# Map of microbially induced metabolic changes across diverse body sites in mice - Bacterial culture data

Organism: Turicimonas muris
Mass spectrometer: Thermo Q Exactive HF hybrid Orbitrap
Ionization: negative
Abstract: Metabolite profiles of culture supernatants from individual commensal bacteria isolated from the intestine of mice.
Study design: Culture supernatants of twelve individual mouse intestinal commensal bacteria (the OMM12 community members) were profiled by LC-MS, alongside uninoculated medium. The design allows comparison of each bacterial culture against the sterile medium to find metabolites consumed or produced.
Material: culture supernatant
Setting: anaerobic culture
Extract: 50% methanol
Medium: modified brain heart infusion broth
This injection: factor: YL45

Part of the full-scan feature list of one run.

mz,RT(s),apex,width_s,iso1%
259.815,303,1.3e4,16,-
336.119,303,1.0e5,4,12
326.090,303,3.0e4,4,-
411.223,303,2.1e4,4,-
375.129,303,1.8e4,4,-
353.109,303,1.7e4,4,-
419.156,303,1.6e4,4,-
128.062,303,1.5e4,6,-
328.087,303,1.2e4,4,-
283.067,304,1.0e5,5,10
346.139,304,6.4e4,4,14
188.948,304,5.2e4,36,-
249.807,304,4.7e4,12,-
334.116,304,4.2e4,4,-
185.949,304,4.0e4,18,-
167.836,304,3.6e4,11,-
361.135,304,2.0e4,6,-
230.066,304,2.0e4,8,-
230.012,304,1.6e4,7,-
209.066,304,1.6e4,30,-
171.831,304,1.3e4,12,-
383.156,304,1.1e4,6,-
381.084,305,2.3e4,6,-
582.312,305,1.7e4,4,-
201.040,305,1.4e4,6,-
169.834,305,1.3e4,11,-
170.056,305,1.1e5,6,-
187.024,305,8.8e4,8,7
169.833,305,3.5e4,12,-
84.990,306,6.3e4,33,-
92.929,306,2.0e4,16,-
184.072,307,8.6e4,5,6
228.098,307,7.4e4,6,10
455.213,307,2.5e4,4,-
144.943,308,2.2e4,40,-
174.040,308,3.8e4,9,-
324.155,308,1.6e4,6,-
190.017,309,1.0e5,5,-
343.089,309,8.8e4,5,-
360.119,309,3.4e4,3,-
338.098,309,3.0e4,3,-
311.079,309,2.9e4,4,19
290.102,309,1.7e4,9,-
551.212,309,1.6e4,3,46
375.027,309,1.3e4,3,-
276.100,309,1.2e4,3,-
560.208,309,1.2e4,4,-
159.029,310,7.2e4,6,-
218.066,310,6.5e4,7,-
390.165,310,3.4e4,4,-
445.153,310,2.9e4,4,-
370.080,310,2.3e4,5,-
220.027,310,2.0e4,8,-
530.236,310,1.6e4,6,-
421.032,310,1.1e4,3,-
260.022,310,9.0e4,4,-
241.082,310,5.8e4,7,12
142.050,310,4.9e4,14,-
562.247,310,4.5e4,5,21
217.034,310,2.6e4,5,-
89.040,310,2.5e4,9,-
186.040,310,2.5e4,6,-
441.233,310,2.0e4,6,-
153.000,310,1.8e4,5,-
271.129,310,1.7e4,6,-
377.027,310,1.2e4,4,-
380.118,310,1.2e4,8,-
112.040,310,1.1e4,10,-
557.255,310,1.1e4,5,-
309.101,311,7.7e4,9,-
200.056,311,6.8e4,7,-
176.056,311,4.2e4,10,-
179.011,311,3.9e4,9,-
136.861,311,2.8e4,22,-
89.009,311,2.5e4,9,-
72.017,311,2.4e4,6,-
535.185,311,2.2e4,4,-
351.092,311,1.8e4,6,-
495.257,311,1.5e4,6,-
294.097,311,1.4e4,7,-
132.038,311,1.2e4,10,-
214.973,311,1.2e4,11,-
73.029,311,1.1e4,5,-
226.801,312,1.0e5,15,-
165.019,312,7.3e4,8,9
322.070,312,5.0e4,4,-
290.033,312,3.6e4,5,-
405.004,312,3.0e4,4,-
114.948,312,2.6e4,11,-
366.107,312,2.5e4,10,-
243.054,312,1.8e4,11,-
99.045,312,1.6e4,4,-
273.108,312,1.2e4,5,-
424.030,312,1.1e4,10,-
196.921,312,1.1e4,30,-
519.157,312,1.1e5,3,24
136.862,312,9.9e4,23,-
226.799,312,5.5e4,12,-
295.051,312,5.2e4,4,-
344.090,312,4.8e4,4,18
218.959,312,3.9e4,10,-
228.798,312,3.8e4,21,-
260.072,312,3.2e4,4,-
284.098,312,2.9e4,75,-
360.999,312,2.8e4,4,-
358.999,312,2.3e4,4,-
317.033,312,2.2e4,5,-
544.180,312,2.0e4,4,-
343.036,312,2.0e4,4,-
243.134,312,1.9e4,11,-
297.048,312,1.6e4,4,-
129.936,312,1.4e4,7,-
211.071,312,1.3e4,4,-
407.165,312,1.2e4,8,-
426.910,312,1.2e4,10,-
362.995,312,1.1e4,4,-
285.144,312,1.0e4,7,-
319.983,313,6.8e4,9,-
125.024,313,5.8e4,10,-
95.013,313,5.8e4,10,-
185.027,313,3.5e4,8,-
260.074,313,3.0e4,4,-
404.181,313,2.3e4,4,-
397.207,313,2.0e4,6,-
483.244,313,1.9e4,7,-
83.014,313,1.8e4,8,-
412.029,313,1.6e4,7,-
107.035,313,1.6e4,10,-
157.050,313,1.5e4,10,-
138.860,313,1.4e4,8,-
366.072,313,1.4e4,4,-
277.972,313,1.2e4,14,-
388.117,313,1.1e4,3,-
189.040,313,1.0e4,7,-
207.050,313,4.2e4,4,-
255.071,313,4.0e4,10,-
158.938,313,3.7e4,11,-
293.048,313,3.7e4,15,-
165.040,313,3.1e4,11,-
284.124,313,2.3e4,12,-
136.991,313,2.1e4,6,-
337.124,313,2.0e4,5,-
309.021,313,1.8e4,10,-
258.007,313,1.5e4,4,-
409.207,313,1.5e4,9,-
241.001,313,1.4e4,5,-
167.082,313,1.3e4,4,-
323.977,313,1.2e4,12,-
324.985,313,1.2e4,8,-
182.896,313,1.1e4,30,-
485.259,313,1.0e4,8,-
330.111,314,5.5e4,3,15
157.061,314,3.3e4,6,-
133.991,314,2.0e4,9,-
177.040,314,1.9e4,20,-
280.980,314,1.8e4,12,-
455.213,314,1.7e4,5,-
104.929,314,1.7e4,23,-
97.029,314,1.4e4,12,-
147.941,314,1.1e4,38,-
256.129,315,6.8e4,6,-
102.933,315,4.7e4,17,-
455.249,315,2.8e4,4,-
136.909,315,1.7e4,38,-
239.996,315,1.5e4,3,-
148.938,315,1.4e4,24,-
218.012,315,1.3e4,3,-
326.985,315,1.2e4,10,-
182.056,315,1.2e4,6,-
73.029,315,1.2e4,5,-
103.040,315,1.2e4,55,-
196.946,315,1.1e4,16,-
222.076,315,1.1e4,6,-
272.124,315,1.1e4,10,-
127.928,315,1.0e4,40,-
240.050,315,3.0e4,5,-
191.931,315,1.6e4,39,-
59.971,315,1.0e4,17,-
342.165,317,8.3e4,5,17
207.050,317,5.6e4,3,-
310.064,317,3.9e4,9,-
258.915,317,3.4e4,32,-
214.071,317,1.2e4,8,-
422.140,317,2.6e4,5,-
430.028,317,2.2e4,36,-
278.069,317,2.2e4,5,-
383.192,317,1.7e4,6,-
334.116,317,1.2e4,4,-
414.064,317,1.1e4,9,-
332.099,318,4.7e4,75,-
223.045,318,1.2e4,11,-
194.923,319,7.1e4,30,-
180.972,319,4.4e4,24,-
256.058,319,4.4e4,5,-
266.087,319,2.9e4,6,-
185.949,319,2.8e4,13,-
283.077,319,2.5e4,5,-
305.098,319,2.4e4,7,-
362.874,319,2.1e4,122,-
374.129,319,1.5e4,22,-
